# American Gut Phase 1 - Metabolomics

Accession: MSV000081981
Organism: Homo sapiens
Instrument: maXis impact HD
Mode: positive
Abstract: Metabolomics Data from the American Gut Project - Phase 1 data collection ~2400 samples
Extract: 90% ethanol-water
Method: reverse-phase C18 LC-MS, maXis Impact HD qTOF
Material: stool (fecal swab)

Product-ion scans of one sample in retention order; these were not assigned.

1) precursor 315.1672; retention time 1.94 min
315.1635, int 100
171.1484, int 13
263.1508, int 11
87.0448, int 10
253.1051, int 10
296.2092, int 9
298.1270, int 9
116.0719, int 9
313.1375, int 9
242.1311, int 7
101.0573, int 7
277.8434, int 6
180.0997, int 6
302.1008, int 6
199.1397, int 6
192.1047, int 5
260.0904, int 5
280.0561, int 5

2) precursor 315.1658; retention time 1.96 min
315.1676, int 100
187.1061, int 14
236.0892, int 12
279.1461, int 11
263.1404, int 10
87.0449, int 9
223.1177, int 9
101.0600, int 9
217.0857, int 8
281.1643, int 8
176.0994, int 8
278.1069, int 7
235.1041, int 7
307.8015, int 6
190.0990, int 6
126.0898, int 5
129.0567, int 5
204.0980, int 5

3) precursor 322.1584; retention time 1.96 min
303.1396, int 100
304.1434, int 11
171.1386, int 7
83.0893, int 6
282.0890, int 6
232.1147, int 5
286.9045, int 5
220.1532, int 5
224.0475, int 5
159.0825, int 4
237.0299, int 4
320.1580, int 4
194.9941, int 4
175.0405, int 4
305.1544, int 4
178.0816, int 4
189.1010, int 4
276.1244, int 4

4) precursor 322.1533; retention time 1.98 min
303.1413, int 100
322.1536, int 24
304.1466, int 20
300.0945, int 13
86.1014, int 5
83.0151, int 5
259.1071, int 5
216.0808, int 5
137.0736, int 5
219.1483, int 5
193.0894, int 4
314.1008, int 4
235.0676, int 4
298.0143, int 4
302.0979, int 4
203.0826, int 4
220.0661, int 4
319.2166, int 4

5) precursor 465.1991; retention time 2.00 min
465.1936, int 100
111.0843, int 13
328.0994, int 12
263.1471, int 11
436.6534, int 11
195.0054, int 10
304.0983, int 10
391.1544, int 10
448.1349, int 10
292.8947, int 10
318.1253, int 9
366.1029, int 9
371.2706, int 9
391.1099, int 9
432.6772, int 9
463.2133, int 9
113.9723, int 8
243.0733, int 8

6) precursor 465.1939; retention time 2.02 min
465.1998, int 100
355.0937, int 12
196.0510, int 11
333.1445, int 11
214.0687, int 10
327.1786, int 10
309.1611, int 9
282.0360, int 9
445.2191, int 8
410.1260, int 8
323.9418, int 8
327.1135, int 8
289.1251, int 7
347.1701, int 7
346.8387, int 7
447.1819, int 7
137.0695, int 7
457.6972, int 7

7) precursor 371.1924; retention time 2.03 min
371.1949, int 100
353.1870, int 5
116.0689, int 5
360.8465, int 4
270.1347, int 4
341.2450, int 4
249.0287, int 4
101.0648, int 4
311.1714, int 4
327.1557, int 4
197.1001, int 4
280.1358, int 4
353.8320, int 3
351.1738, int 3
187.0920, int 3
210.1309, int 3
243.0245, int 3
294.1303, int 3

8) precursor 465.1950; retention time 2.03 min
465.1952, int 100
391.1454, int 10
140.0888, int 7
217.0217, int 7
228.9769, int 7
463.2296, int 7
243.1070, int 5
260.0870, int 5
357.0940, int 5
384.2540, int 5
456.6702, int 5
426.0434, int 4
427.2135, int 4
219.0529, int 4
292.0764, int 4
322.2250, int 4
445.1048, int 4
128.0710, int 4

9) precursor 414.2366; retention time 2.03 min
414.2357, int 100
412.1895, int 19
121.1033, int 14
109.0694, int 12
246.1371, int 11
349.1890, int 11
115.0749, int 11
373.1639, int 11
412.2680, int 11
192.0895, int 11
221.1049, int 11
86.0602, int 10
358.2407, int 10
204.0920, int 10
210.9746, int 10
396.1450, int 10
205.0739, int 10
281.1186, int 10

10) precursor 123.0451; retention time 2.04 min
123.0437, int 100
95.0489, int 25
99.9471, int 5
113.9660, int 3

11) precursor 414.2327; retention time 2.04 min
414.2310, int 100
214.0308, int 10
343.9166, int 10
246.1438, int 10
320.0758, int 10
332.2117, int 10
99.0470, int 10
128.0406, int 9
155.0705, int 9
245.0594, int 9
286.9509, int 9
132.0694, int 9
131.0869, int 8
148.1074, int 8
191.1099, int 8
279.1194, int 8
399.1791, int 8
216.9710, int 8

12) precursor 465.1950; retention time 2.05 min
465.1963, int 100
447.3822, int 13
463.2280, int 13
383.2800, int 12
317.1136, int 11
221.0592, int 11
285.0561, int 11
161.1288, int 9
163.1243, int 9
422.0859, int 8
395.1987, int 8
323.1864, int 8
384.2040, int 8
162.0563, int 7
250.0724, int 7
189.1003, int 7
355.0367, int 7
123.1161, int 7

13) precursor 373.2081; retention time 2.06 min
373.2103, int 100
371.1953, int 98
109.0058, int 11
261.1378, int 11
288.9889, int 11
210.1023, int 11
204.0941, int 10
355.1992, int 9
250.0799, int 8
226.1123, int 8
318.3536, int 8
159.0640, int 8
89.0551, int 7
136.0559, int 7
115.0778, int 7
285.1585, int 7
362.0726, int 7
164.1144, int 6

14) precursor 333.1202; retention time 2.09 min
276.1126, int 100
308.6860, int 86
287.0845, int 74
133.0665, int 72
331.2050, int 61
219.0909, int 54
243.0777, int 53
326.8819, int 49
231.0611, int 47
234.1306, int 47
255.0202, int 46
311.0852, int 46
207.9794, int 44
322.1111, int 44
289.0851, int 42
201.0721, int 39
227.2033, int 39
153.0471, int 37

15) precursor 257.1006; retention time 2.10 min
257.1011, int 100
235.0514, int 14
171.0109, int 12
219.0698, int 10
235.0768, int 9
89.0619, int 9
195.8641, int 6
112.0423, int 6
187.0267, int 6
239.1509, int 6
174.1227, int 5
189.0268, int 5
199.0755, int 5

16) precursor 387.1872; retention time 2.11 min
387.1883, int 100
297.1581, int 25
298.1593, int 9
192.1029, int 7
271.1506, int 5
303.1837, int 5
259.1319, int 5
195.1429, int 4
219.0978, int 4
278.0536, int 4
205.1112, int 4
245.2285, int 4
310.1549, int 4
180.0838, int 4
181.0634, int 4
225.0860, int 4
346.0701, int 4
239.0188, int 4

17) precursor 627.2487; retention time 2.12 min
627.2457, int 100
624.0331, int 70
173.1126, int 15
541.0096, int 15
625.2414, int 15
625.0317, int 12
400.1225, int 11
332.9418, int 11
228.9875, int 10
331.9451, int 10
333.9618, int 10
135.0797, int 9
469.1818, int 9
317.0505, int 8
394.1392, int 8
475.1796, int 8
85.0271, int 8
347.0211, int 8

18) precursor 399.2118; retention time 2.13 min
399.2130, int 100
155.0686, int 22
161.0687, int 8
351.0639, int 7
161.1141, int 7
101.0592, int 6
299.1648, int 6
346.9765, int 6
375.0298, int 6
397.2197, int 6
83.0623, int 6
339.0057, int 6
141.0540, int 5
354.2125, int 5
87.0481, int 5
140.0729, int 5
162.1155, int 5
180.1035, int 5

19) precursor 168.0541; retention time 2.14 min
168.0556, int 100
126.0459, int 16
147.0385, int 13
155.0464, int 13
148.0527, int 11
117.0386, int 9
139.0502, int 8
125.9847, int 7
146.0352, int 5
133.0160, int 5
160.9905, int 4
139.0801, int 4
104.9841, int 4
151.1018, int 4
121.0776, int 3
149.1096, int 3
115.9754, int 3
144.9594, int 3

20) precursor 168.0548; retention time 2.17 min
168.0557, int 100
148.0560, int 19
84.9601, int 14
139.0525, int 7
155.0470, int 7
154.0418, int 6
143.9599, int 4
126.0440, int 4
140.9502, int 4
91.0224, int 3
120.0243, int 3
135.0485, int 3
165.0287, int 3
102.9725, int 3
153.0642, int 3
147.0365, int 3
149.0181, int 3
143.9948, int 3

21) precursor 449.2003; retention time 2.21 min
449.2013, int 100
213.0755, int 10
155.1044, int 6
375.1931, int 5
357.1385, int 5
307.1325, int 5
342.1896, int 5
231.0323, int 5
353.0986, int 4
275.0406, int 4
127.0866, int 4
155.0658, int 4
187.1474, int 4
245.0782, int 4
442.6515, int 3
154.1188, int 3
205.0336, int 3
225.1003, int 3

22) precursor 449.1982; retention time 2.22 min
449.2002, int 100
296.1789, int 11
407.4101, int 11
267.1160, int 10
305.0735, int 10
226.0139, int 9
330.1010, int 9
410.7450, int 8
429.0928, int 8
274.0834, int 8
279.1049, int 8
319.0898, int 8
374.2480, int 8
346.1282, int 8
429.0316, int 8
215.0630, int 7
225.0735, int 7
431.2123, int 7

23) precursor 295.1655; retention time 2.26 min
295.1629, int 100
195.1133, int 35
197.1263, int 9
86.0972, int 5
136.0773, int 4
148.0193, int 4
261.1401, int 4
133.0781, int 3
155.8927, int 3
251.1781, int 3
290.8925, int 3
87.1027, int 3
293.0765, int 3
140.1050, int 3
147.0494, int 3
177.0999, int 3
214.9979, int 3
257.0999, int 2

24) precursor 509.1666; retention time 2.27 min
509.1643, int 100
349.1811, int 11
328.1982, int 10
239.0870, int 9
293.0161, int 6
273.1254, int 6
203.0251, int 6
489.1877, int 6
195.0672, int 5
334.0757, int 5
343.0740, int 5
266.1064, int 5
341.0211, int 5
322.1185, int 5
401.1792, int 5
321.1544, int 5
291.0895, int 5
319.3069, int 5

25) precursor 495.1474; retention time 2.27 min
495.1473, int 100
493.2233, int 15
493.1312, int 7
493.1700, int 7
331.1198, int 6
195.0621, int 5
313.1007, int 5
375.2026, int 5
257.0820, int 5
281.0828, int 5
383.0544, int 5
334.1107, int 5
475.9930, int 4
211.0534, int 4
270.1102, int 4
474.5396, int 4
177.0728, int 4
270.0935, int 4

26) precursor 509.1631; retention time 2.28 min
509.1613, int 100
429.1796, int 5
188.0121, int 4
507.1767, int 4
275.1417, int 4
269.2724, int 4
393.2231, int 4
327.1375, int 4
392.2446, int 4
141.0581, int 4
178.0706, int 3
85.0286, int 3
214.1105, int 3
271.2022, int 3
287.1392, int 3
471.1648, int 3
256.0594, int 3
334.0883, int 3

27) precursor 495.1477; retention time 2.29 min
495.1442, int 100
493.2261, int 40
375.1989, int 19
265.1047, int 9
181.1010, int 7
222.1238, int 7
493.1698, int 7
177.0603, int 6
144.0424, int 6
390.4233, int 6
164.0779, int 6
377.2008, int 6
411.1829, int 6
492.1918, int 6
194.1001, int 5
401.0940, int 5
475.9330, int 5
211.0830, int 5

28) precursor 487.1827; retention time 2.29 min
393.2101, int 100
394.2127, int 33
487.1769, int 32
423.2186, int 18
409.1795, int 16
125.0585, int 15
354.1135, int 14
137.0706, int 11
198.0766, int 10
327.2097, int 9
408.2003, int 9
161.0784, int 9
251.0643, int 9
372.1478, int 9
269.0374, int 8
119.0677, int 8
349.1745, int 8
225.0656, int 7

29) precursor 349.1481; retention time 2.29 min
349.1436, int 100
343.1539, int 17
202.0854, int 15
261.1332, int 14
186.0906, int 14
191.0838, int 14
332.1976, int 13
101.1086, int 12
152.0732, int 12
231.0807, int 12
249.1295, int 12
305.0870, int 12
182.0798, int 11
190.0856, int 11
288.9100, int 11
307.2640, int 11
187.0278, int 11
263.1337, int 11

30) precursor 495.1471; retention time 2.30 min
495.1484, int 100
493.2229, int 31
375.1928, int 11
394.2549, int 5
324.3224, int 5
167.0735, int 5
265.1023, int 5
360.1595, int 4
475.0268, int 4
217.1032, int 4
331.1479, int 4
432.7573, int 4
133.0809, int 4
206.0659, int 4
324.0385, int 4
175.1083, int 3
253.0996, int 3
283.1122, int 3

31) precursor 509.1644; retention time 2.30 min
509.1658, int 100
303.0979, int 9
97.0306, int 9
273.1289, int 8
460.6808, int 8
126.0846, int 8
184.0731, int 8
297.0535, int 8
285.9402, int 7
497.6812, int 7
299.1295, int 7
193.0880, int 7
243.1150, int 6
428.4861, int 6
270.0989, int 6
277.0757, int 6
340.0518, int 6
429.1761, int 6

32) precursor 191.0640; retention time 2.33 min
191.0644, int 100
147.0433, int 14
156.0442, int 11
178.9954, int 10
169.0568, int 10
182.0609, int 9
151.0291, int 7
168.0610, int 7
160.9881, int 7
146.0412, int 7
105.0598, int 6
149.0357, int 6
167.0061, int 5
138.0279, int 5
105.9781, int 5
103.0414, int 4
126.9699, int 4
131.9484, int 4

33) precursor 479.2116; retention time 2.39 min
479.2054, int 100
393.2099, int 7
477.2316, int 6
291.1103, int 5
171.0713, int 5
172.0407, int 5
321.1808, int 5
89.0621, int 5
292.0954, int 4
444.9658, int 4
417.2002, int 4
355.1705, int 4
178.0409, int 4
362.0368, int 4
405.1721, int 4
461.1695, int 4
228.0840, int 4
379.1206, int 4

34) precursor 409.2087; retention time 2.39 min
409.2054, int 100
407.1894, int 60
391.1807, int 20
392.2002, int 12
380.1646, int 7
317.1499, int 7
296.0740, int 6
366.8138, int 6
390.1660, int 6
249.0935, int 5
345.1044, int 5
127.0361, int 5
142.0867, int 5
165.1073, int 5
173.9983, int 4
327.1807, int 4
347.1612, int 4
372.2234, int 4

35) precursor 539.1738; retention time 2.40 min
539.1741, int 100
537.2593, int 15
419.2305, int 11
537.1591, int 7
239.0808, int 5
498.8127, int 5
468.9648, int 4
494.1991, int 4
537.3015, int 4
214.0521, int 4
437.2321, int 4
141.0519, int 4
175.0999, int 4
361.0489, int 4
499.0179, int 4
508.0658, int 4
148.1090, int 4
191.0911, int 4

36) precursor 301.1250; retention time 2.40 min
301.1250, int 100
231.0396, int 9
254.1376, int 9
86.0963, int 8
235.1889, int 8
211.0654, int 7
243.1303, int 7
283.1690, int 7
298.0336, int 7
185.1227, int 6
243.1922, int 6
247.0560, int 6
122.0238, int 6
237.1341, int 6
240.2391, int 6
81.0696, int 5
241.1608, int 5
188.0669, int 5

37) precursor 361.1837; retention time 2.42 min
361.1825, int 100
303.1400, int 82
107.0560, int 13
311.1025, int 11
285.9636, int 9
215.1149, int 9
304.1366, int 9
319.0937, int 9
359.2481, int 9
305.1456, int 8
305.1111, int 8
262.1177, int 7
273.1208, int 7
325.1026, int 7
344.9991, int 7
359.2099, int 7
121.0254, int 7
203.1118, int 7

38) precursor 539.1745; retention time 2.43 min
539.1704, int 100
419.2249, int 14
537.2474, int 9
439.2434, int 7
420.2360, int 4
308.1645, int 3
513.2861, int 3
239.0877, int 3
347.1602, int 3
482.1531, int 3
204.0078, int 3
232.1608, int 3
278.1211, int 3
438.2373, int 3
483.1638, int 3
103.0506, int 3
221.9989, int 3
285.1027, int 3

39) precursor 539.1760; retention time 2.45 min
539.1746, int 100
537.2515, int 12
419.2408, int 11
537.1932, int 9
419.2221, int 9
159.0655, int 9
173.0828, int 8
198.9695, int 8
128.0689, int 6
226.1153, int 6
518.2155, int 6
524.2399, int 6
325.0806, int 6
491.6684, int 6
451.1807, int 5
186.1543, int 5
344.1227, int 5
406.6957, int 5

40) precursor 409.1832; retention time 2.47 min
409.1842, int 100
407.1902, int 42

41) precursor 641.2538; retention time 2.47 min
371.2279, int 100
133.0867, int 21
89.0607, int 20
372.2323, int 16
156.0119, int 13
271.0314, int 13
177.1118, int 10
283.1763, int 4

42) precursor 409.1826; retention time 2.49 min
407.1894, int 100
409.1841, int 56
349.1842, int 14

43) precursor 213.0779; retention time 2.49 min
213.0771, int 100
147.0383, int 27
205.0164, int 15
138.0360, int 13
161.0648, int 10
183.0779, int 10
160.0456, int 9
182.0558, int 8
155.0499, int 7
116.9638, int 7
177.0685, int 6
191.0656, int 6
139.0464, int 6
204.0685, int 6
209.0548, int 5
178.9991, int 5
133.0833, int 5
164.0084, int 4

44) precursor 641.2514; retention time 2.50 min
371.2285, int 100
133.0865, int 22
372.2327, int 15
89.0606, int 12
177.1131, int 10
271.0301, int 10
156.0121, int 9
221.1390, int 4
373.2358, int 3

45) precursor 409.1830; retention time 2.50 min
407.1889, int 100
349.1828, int 12
409.1869, int 11

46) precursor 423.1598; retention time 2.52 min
423.1624, int 100
421.1684, int 60
363.1633, int 7
365.1536, int 5
155.0695, int 4
291.1163, int 3
233.0732, int 3
204.0089, int 3
321.1309, int 3
345.1539, int 3
169.0473, int 3
378.1756, int 2
207.0536, int 2
277.0987, int 2
322.1476, int 2
87.0439, int 2
156.0774, int 2
223.0173, int 2

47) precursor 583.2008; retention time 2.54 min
583.2011, int 100
463.2520, int 13
481.2778, int 8
483.2772, int 6
381.1270, int 5
464.2582, int 5
475.1893, int 5
161.0301, int 4
417.6553, int 4
566.4604, int 4
217.1026, int 4
243.1281, int 4
360.0923, int 4
407.1717, int 4
413.1206, int 3
580.1749, int 3
229.0654, int 3
419.2133, int 3

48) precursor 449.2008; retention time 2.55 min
449.1999, int 100
440.7101, int 3
183.1090, int 3
357.1163, int 3
432.1658, int 3
429.2298, int 3
431.7779, int 3
304.1609, int 3
407.2288, int 3
225.1582, int 2
228.1182, int 2
314.1131, int 2
361.7743, int 2
386.1278, int 2
442.7399, int 2
246.1088, int 2
254.1256, int 2
155.0660, int 2

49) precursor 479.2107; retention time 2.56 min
479.2102, int 100
405.1758, int 9
477.2241, int 7
461.2010, int 6
168.0584, int 6
89.0629, int 5
107.0520, int 4
133.0936, int 4
181.0081, int 4
207.0653, int 4
217.1039, int 4
248.0637, int 4
247.1548, int 4
350.1899, int 4
406.1807, int 4
287.1322, int 4
459.2769, int 4
125.0939, int 4

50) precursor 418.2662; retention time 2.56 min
363.1597, int 100
103.0409, int 98
77.0616, int 44
133.0838, int 40
416.1757, int 40
235.1106, int 38
283.1715, int 38
327.2068, int 37
131.0679, int 36
175.0945, int 36
320.1642, int 35
399.1813, int 35
416.2125, int 31
147.1084, int 29
353.1817, int 29
213.1070, int 26
272.9222, int 26
314.0470, int 26

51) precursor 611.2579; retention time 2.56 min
611.2543, int 100
197.0800, int 13
609.1534, int 11
143.0709, int 10
585.5332, int 10
329.1054, int 9
437.1552, int 9
456.2278, int 9
242.0923, int 9
320.1164, int 9
417.1671, int 8
594.2569, int 8
230.9824, int 8
333.0296, int 8
418.1722, int 8
317.0408, int 8
449.1932, int 8
160.0705, int 8

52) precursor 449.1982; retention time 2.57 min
449.2006, int 100
393.1693, int 9
432.2324, int 9
410.3439, int 8
234.1087, int 7
272.0666, int 7
154.0476, int 7
307.1068, int 7
333.2025, int 7
408.7312, int 7
274.1390, int 7
349.0479, int 7
132.0646, int 6
139.0829, int 6
241.0789, int 6
407.1758, int 6
447.2377, int 6
447.2954, int 6

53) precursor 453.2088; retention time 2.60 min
453.2108, int 100
451.2150, int 24
451.1445, int 2
394.2111, int 1
439.2080, int 1
240.1983, int 1

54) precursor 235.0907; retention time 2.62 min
235.0910, int 100
147.0379, int 34
161.0485, int 17
205.0938, int 16
204.0720, int 14
161.0624, int 13
160.0434, int 11
183.0770, int 11
178.9997, int 10
207.0542, int 9
223.0266, int 8
132.9600, int 7
138.0355, int 7
146.0381, int 7
139.0534, int 6
196.0848, int 5
222.0147, int 5
205.0147, int 5

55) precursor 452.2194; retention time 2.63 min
452.2187, int 100
393.2099, int 59
394.2124, int 13

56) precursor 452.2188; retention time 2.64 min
452.2189, int 100
393.2102, int 54
394.2162, int 7

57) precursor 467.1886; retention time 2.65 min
465.1941, int 100
467.1872, int 69
407.1887, int 20
408.1917, int 5
409.1927, int 4
231.0830, int 4

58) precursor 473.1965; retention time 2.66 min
473.1943, int 100
113.0580, int 17
303.1429, int 13
111.0472, int 13
267.0904, int 13
119.0707, int 12
300.0756, int 12
146.0778, int 11
415.6896, int 10
449.0508, int 10
205.0172, int 10
241.1356, int 10
283.1710, int 10
367.1969, int 10
386.7130, int 9
453.1233, int 9
232.0173, int 9
267.1566, int 9

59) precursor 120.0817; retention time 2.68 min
120.0814, int 100
103.0553, int 11
93.0686, int 2
118.0663, int 2

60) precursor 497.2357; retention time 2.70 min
497.2350, int 100
495.2413, int 32
495.1812, int 2

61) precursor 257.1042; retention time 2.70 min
257.1048, int 100
147.0378, int 50
182.0609, int 42
178.9996, int 30
249.0422, int 22
235.0886, int 22
205.0104, int 18
177.9918, int 13
138.0308, int 9
160.0450, int 9
89.0623, int 8
203.0188, int 6
250.0413, int 6
174.0760, int 6
221.0065, int 5
81.0720, int 5
158.9739, int 5
204.0668, int 5

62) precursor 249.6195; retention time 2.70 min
227.1042, int 100
207.0538, int 51
205.0899, int 51
183.0784, int 43
233.0692, int 42
161.0657, int 39
181.0383, int 29
189.0427, int 26
163.0266, int 22
145.0186, int 20
225.0685, int 14
208.0602, int 10
139.0521, int 10
174.0712, int 10
228.1058, int 9
89.0624, int 8
196.0883, int 7
215.0576, int 7

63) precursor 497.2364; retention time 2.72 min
495.2412, int 100
497.2360, int 61
437.2372, int 10

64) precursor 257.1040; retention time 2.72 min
257.1042, int 100
147.0385, int 46
160.0463, int 29
249.0416, int 20
205.0150, int 15
204.0703, int 11
178.9986, int 10
160.9885, int 10
138.0360, int 10
235.1009, int 8
182.0607, int 8
223.0249, int 7
183.0776, int 7
156.0422, int 6
232.0309, int 6
237.0912, int 6
247.0301, int 5
138.9981, int 5

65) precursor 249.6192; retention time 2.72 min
227.1063, int 100
207.0542, int 49
205.0919, int 48
161.0658, int 27
163.0287, int 25
145.0189, int 21
233.0691, int 18
181.0396, int 17
183.0793, int 13
196.0878, int 13
139.0509, int 12
189.0451, int 12
225.0628, int 12
119.0005, int 5
137.0121, int 5
174.0751, int 4
141.0659, int 4
211.0546, int 4

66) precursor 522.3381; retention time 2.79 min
503.3073, int 100
520.3332, int 86
89.0606, int 53
133.0865, int 52
504.3098, int 25
177.1127, int 24
221.1392, int 8
505.3109, int 6
522.3380, int 6
134.0896, int 4
459.2795, int 3
265.1657, int 3
87.0453, int 3

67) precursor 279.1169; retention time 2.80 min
147.0385, int 100
279.1176, int 91
160.0458, int 63
205.0174, int 43
204.0693, int 39
182.0599, int 30
116.9658, int 24
257.1075, int 22
179.0028, int 19
138.0348, int 18
158.9734, int 18
235.0904, int 17
160.9889, int 17
251.0783, int 16
275.0522, int 15
249.0428, int 13
263.0576, int 12
139.0385, int 11

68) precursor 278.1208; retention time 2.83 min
146.0416, int 100
147.0390, int 84
174.0717, int 73
227.1052, int 73
233.0722, int 72
160.9865, int 62
271.9055, int 58
205.0922, int 57
115.0058, int 52
123.0229, int 49
161.0638, int 45
234.1241, int 45
81.0708, int 42
170.1202, int 41
101.0583, int 40
103.0398, int 37
139.0520, int 36
181.0587, int 36

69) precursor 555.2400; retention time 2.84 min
553.2476, int 100
555.2410, int 40
495.2410, int 20
437.2371, int 6
496.2437, int 4
173.0820, int 4
275.1093, int 3

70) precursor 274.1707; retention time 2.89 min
133.0872, int 100
89.0608, int 73
137.0610, int 27
164.9999, int 25
124.0803, int 19
199.1245, int 18
90.0624, int 15
155.0667, int 14
177.1093, int 13
177.0962, int 13
102.0665, int 12
274.1737, int 12
80.0551, int 11
91.0553, int 11
250.0266, int 9
206.0248, int 8
210.1191, int 8
107.0746, int 8

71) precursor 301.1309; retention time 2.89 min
301.1283, int 100
160.0466, int 52
147.0384, int 51
204.0727, int 41
182.0566, int 28
205.0175, int 24
226.0893, int 18
178.9996, int 16
125.0244, int 14
257.1065, int 12
277.0897, int 11
138.0346, int 11
148.0403, int 11
183.0618, int 10
249.1183, int 9
223.0364, int 9
235.0977, int 9
221.0668, int 9

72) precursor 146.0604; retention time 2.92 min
146.0603, int 100
118.0665, int 87
119.0697, int 3

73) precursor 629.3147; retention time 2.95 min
629.3135, int 100
627.3218, int 12
626.2727, int 1
173.0827, int 1
155.0726, int 1
601.8083, int 1
315.1643, int 1
143.0749, int 1
127.0384, int 1
325.1046, int 1
163.0185, int 1
197.0753, int 1
219.0874, int 1
404.1030, int 1
217.1072, int 1
293.1401, int 1
543.2162, int 1
551.3076, int 1

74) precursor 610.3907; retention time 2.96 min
608.3855, int 100
591.3588, int 47
133.0865, int 32
89.0606, int 32
177.1125, int 12
592.3619, int 11
610.3908, int 7
87.0447, int 4
221.1381, int 3
